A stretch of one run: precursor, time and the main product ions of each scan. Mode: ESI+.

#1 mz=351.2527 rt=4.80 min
351.256/100.0
107.087/21.5
349.198/19.5
349.232/18.3
291.194/15.5
135.111/15.1
241.052/15.1
191.120/14.7
263.083/13.9
192.109/13.1

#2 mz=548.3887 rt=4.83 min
337.106/100.0
338.101/23.6
545.323/23.1
219.064/10.1
243.181/10.1
546.351/9.6
305.145/8.9
432.280/8.4
476.269/8.4
123.044/8.2

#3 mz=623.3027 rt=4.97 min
621.418/100.0
623.306/79.9
307.184/31.7
233.078/20.1
170.071/17.4
123.080/16.7
413.273/16.7
621.324/15.4
181.126/11.6
355.219/11.6

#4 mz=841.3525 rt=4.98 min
841.342/100.0
337.115/14.9
781.310/13.6
782.319/12.3
612.544/11.9
95.087/11.5
721.294/10.8
140.020/8.3
838.514/8.1
221.135/7.9

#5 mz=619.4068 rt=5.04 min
619.400/100.0
337.107/36.0
617.396/16.6
365.141/16.3
617.322/14.2
227.129/13.7
464.211/13.4
143.112/12.5
599.331/11.0
587.442/10.8

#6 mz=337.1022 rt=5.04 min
337.104/100.0
335.215/5.2
335.184/1.5
281.146/1.0
89.024/0.7
289.211/0.6
219.108/0.6
138.038/0.6
265.103/0.6
169.006/0.6

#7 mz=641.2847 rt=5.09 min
641.284/100.0
337.105/98.3
453.177/55.3
227.128/35.7
245.063/27.1
227.056/24.1
263.080/19.9
327.256/18.9
145.101/17.2
196.148/16.1

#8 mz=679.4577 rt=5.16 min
679.460/100.0
365.136/75.5
337.104/41.3
366.142/13.1
338.113/9.4
125.093/7.7
211.094/6.0
677.349/5.0
363.232/4.6
365.093/4.6

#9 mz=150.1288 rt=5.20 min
150.128/100.0
135.105/12.3
105.033/7.2
134.095/2.8
136.108/1.7
123.965/1.6
81.072/1.3
146.029/1.1
106.040/1.0
120.080/1.0

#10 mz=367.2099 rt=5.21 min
365.135/100.0
367.209/28.3
365.196/17.3
365.230/10.9
211.091/6.7
365.060/3.8
243.106/2.4

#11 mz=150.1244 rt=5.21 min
150.128/100.0
135.103/15.8
105.035/2.9
134.099/2.7
120.081/1.9
135.083/1.0

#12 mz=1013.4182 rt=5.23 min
1013.427/100.0
953.405/30.7
954.394/18.1
834.368/16.6
402.133/10.8
179.107/10.5
1011.547/10.5
409.231/9.9
885.724/9.9
470.057/9.6

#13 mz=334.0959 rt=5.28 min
149.059/100.0
334.097/20.3
150.063/13.4
105.034/12.5
215.023/3.2
197.011/2.6

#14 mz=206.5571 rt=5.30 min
105.033/100.0
195.050/22.0
179.002/21.1
204.048/17.6
165.110/17.2
186.074/10.5
170.004/9.6
160.992/9.3
104.994/8.3
131.087/8.0

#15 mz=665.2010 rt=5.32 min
337.104/100.0
353.077/21.0
338.109/17.8
351.083/8.4
351.124/8.2
349.201/4.8
351.214/4.5
339.250/3.3
374.251/2.8
663.422/2.8

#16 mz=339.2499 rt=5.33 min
337.104/100.0
339.251/10.7

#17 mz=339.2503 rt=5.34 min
337.104/100.0
339.250/19.6

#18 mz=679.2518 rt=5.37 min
365.135/100.0
337.105/51.7
366.138/23.1
338.110/12.5
677.445/5.4
367.144/4.5
367.247/4.1
361.234/3.2
677.364/3.1
363.171/2.5

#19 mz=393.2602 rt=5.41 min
393.262/100.0
325.118/5.1
149.096/3.1
171.097/3.1
218.076/3.1
297.156/3.1
337.092/3.1
337.211/3.0
133.097/2.9
195.137/2.8

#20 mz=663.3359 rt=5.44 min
337.103/100.0
663.339/19.6
338.102/14.3
353.093/10.7
337.239/7.9
393.262/6.2
233.080/3.8
261.103/3.8
645.420/3.6
429.225/3.5

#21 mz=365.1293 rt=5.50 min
313.194/100.0
319.160/91.8
292.978/81.6
234.885/69.4
149.024/63.2
220.920/63.2
363.161/61.2
212.897/57.1
175.109/55.1
237.232/55.1

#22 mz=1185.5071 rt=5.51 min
1185.503/100.0
1125.486/28.2
1066.455/15.4
555.282/14.8
195.115/13.4
1005.438/11.9
471.258/11.0
117.026/10.2
193.102/10.2
615.972/10.2

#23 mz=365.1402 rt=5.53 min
365.135/100.0
90.979/2.0
157.101/1.7
241.078/1.6
363.243/1.5
363.210/1.5
173.061/1.4
177.088/1.4
351.071/1.4
247.129/1.3

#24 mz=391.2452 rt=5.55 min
391.244/100.0
389.264/5.7
389.229/5.0
160.048/2.7
338.284/2.5
207.118/2.3
346.952/2.3
350.173/2.1
177.164/2.1
235.173/2.0

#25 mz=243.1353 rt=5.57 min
243.136/100.0
186.043/7.9
113.119/7.4
190.963/6.8
208.140/6.5
225.247/6.5
127.115/6.2
215.021/5.4

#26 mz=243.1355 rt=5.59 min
243.134/100.0
86.100/21.7
177.093/13.7
201.079/11.6
172.055/9.2
207.133/8.8
160.055/8.0
177.046/8.0
165.093/6.4

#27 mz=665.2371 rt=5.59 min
351.121/100.0
337.106/85.0
352.122/30.9
338.105/17.7
663.404/10.2
357.155/7.8
610.371/6.0
138.031/5.1
339.111/4.8
629.416/4.8

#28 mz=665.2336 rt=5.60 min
351.120/100.0
337.105/90.4
352.123/20.4
338.111/11.7
663.430/5.8
353.125/5.4
337.048/4.3
339.109/3.9
327.190/3.6
663.333/3.6

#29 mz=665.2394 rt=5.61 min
351.117/100.0
337.105/76.9
338.107/17.2
352.122/13.4
663.421/9.8
335.214/6.2
662.423/4.8
203.065/4.2
267.157/4.1
607.323/3.9

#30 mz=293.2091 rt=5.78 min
293.208/100.0
94.915/7.4
291.203/5.2
81.066/5.1
123.116/4.9
105.068/4.5
195.122/4.5
231.207/4.5
222.770/4.2
158.963/4.0

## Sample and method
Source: Homo sapiens
Acquired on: maXis
Study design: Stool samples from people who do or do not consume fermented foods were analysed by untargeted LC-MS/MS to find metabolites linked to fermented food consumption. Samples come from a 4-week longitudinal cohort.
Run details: material: feces
Title: Danone fermentation study
Repository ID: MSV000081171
